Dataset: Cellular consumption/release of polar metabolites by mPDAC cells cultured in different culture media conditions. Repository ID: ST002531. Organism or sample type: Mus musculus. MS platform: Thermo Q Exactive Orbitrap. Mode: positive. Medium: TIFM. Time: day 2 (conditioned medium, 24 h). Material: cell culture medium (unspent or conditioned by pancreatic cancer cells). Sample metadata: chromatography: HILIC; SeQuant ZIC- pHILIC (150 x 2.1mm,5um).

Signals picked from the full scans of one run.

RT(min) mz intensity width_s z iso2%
2.49 226.166 4.2e5 7 - -
2.49 342.265 2.6e5 8 - -
2.49 131.118 2.5e5 8 - -
2.49 230.140 2.2e5 15 - -
2.49 218.157 1.9e5 7 - -
2.49 215.128 1.8e5 10 - -
2.49 320.367 1.8e5 31 - -
2.49 193.157 1.6e5 8 - -
2.49 121.097 1.5e5 6 - -
2.49 183.102 1.5e5 21 - -
2.49 530.424 1.1e5 7 - -
2.49 132.102 1.0e5 14 - -
2.49 165.076 1.0e5 10 - -
2.49 173.081 8.8e4 11 - -
2.49 294.448 8.8e4 19 - -
2.49 240.171 8.0e4 14 - -
2.49 198.113 7.2e4 25 - -
2.49 208.134 6.1e4 20 - -
2.51 321.132 7.7e5 8 1 -
2.51 200.146 5.6e5 8 1 17
2.51 165.114 4.3e5 16 - -
2.51 344.244 3.9e5 7 - -
2.51 216.160 3.6e5 6 - -
2.51 205.147 3.2e5 7 - -
2.51 173.129 2.4e5 8 - -
2.51 280.176 2.4e5 7 - -
2.51 245.139 2.2e5 8 - -
2.51 218.139 2.0e5 11 - -
2.51 340.197 1.9e5 12 - -
2.51 261.132 1.7e5 5 - -
2.51 306.182 1.6e5 12 - -
2.51 320.208 1.4e5 5 - -
2.51 177.113 1.4e5 8 - -
2.51 199.149 1.3e5 10 - -
2.51 235.171 1.2e5 8 - -
2.51 189.149 1.2e5 13 - -
2.51 349.200 1.2e5 7 - -
2.51 246.134 1.1e5 13 - -
2.51 210.088 1.1e5 13 - -
2.51 167.107 9.0e4 6 - -
2.51 424.006 8.9e4 13 - -
2.51 366.399 8.7e4 8 - -
2.51 202.108 8.6e4 25 - -
2.51 212.129 8.4e4 18 - -
2.51 199.145 7.0e4 62 - -
2.51 304.176 6.8e4 11 - -
2.53 261.122 8.0e5 14 1 -
2.53 184.061 5.9e5 11 - -
2.53 683.544 2.5e5 32 1 -
2.53 279.145 2.5e5 8 - -
2.53 202.087 2.1e5 7 - -
2.53 174.113 2.0e5 12 - -
2.53 127.087 2.0e5 35 - -
2.53 296.171 1.9e5 8 - -
2.53 340.260 1.9e5 11 - -
2.53 185.129 1.8e5 61 - -
2.53 201.113 1.8e5 12 - -
2.53 302.148 1.8e5 12 - -
2.53 133.086 1.6e5 8 - -
2.53 192.172 1.5e5 8 - -
2.53 712.579 1.5e5 25 - -
2.53 192.186 1.3e5 10 - -
2.53 134.118 1.3e5 7 - -
2.53 400.380 1.2e5 26 - -
2.53 374.172 1.2e5 8 - -
2.53 201.160 1.1e5 17 - -
2.53 196.097 1.0e5 7 - -
2.53 182.139 8.6e4 13 - -
2.53 187.097 7.8e4 11 - -
2.53 255.121 7.5e4 8 - -
2.53 260.150 7.4e4 11 - -
2.53 242.207 6.6e4 16 - -
2.55 280.166 4.0e5 12 - -
2.55 266.197 2.3e5 10 - -
2.55 130.087 2.2e5 30 - -
2.55 186.113 1.8e5 11 - -
2.55 246.171 1.5e5 13 - -
2.55 159.113 1.1e5 24 - -
2.55 200.129 1.0e5 16 - -
2.55 166.050 9.6e4 13 - -
2.55 298.348 8.1e4 19 - -
2.55 740.610 6.5e4 10 - -
2.55 330.203 6.4e4 16 - -
2.57 382.302 2.8e5 23 - -
2.57 149.119 2.0e5 10 - -
2.57 204.124 1.8e5 23 - -
2.57 228.124 1.7e5 11 - -
2.57 333.335 1.6e5 75 - -
2.57 364.198 1.1e5 10 - -
2.57 174.909 7.8e4 6 - -
2.57 147.064 7.4e4 10 - -
2.57 184.109 6.0e4 33 - -
2.57 264.160 5.8e4 23 - -
2.59 145.098 1.2e5 47 - -
2.59 160.097 1.1e5 43 - -
2.59 342.203 1.0e5 23 - -
2.59 150.113 1.0e5 51 - -
2.59 369.153 9.4e4 12 - -
2.59 103.087 6.5e4 37 - -
2.61 194.085 7.6e5 47 - -
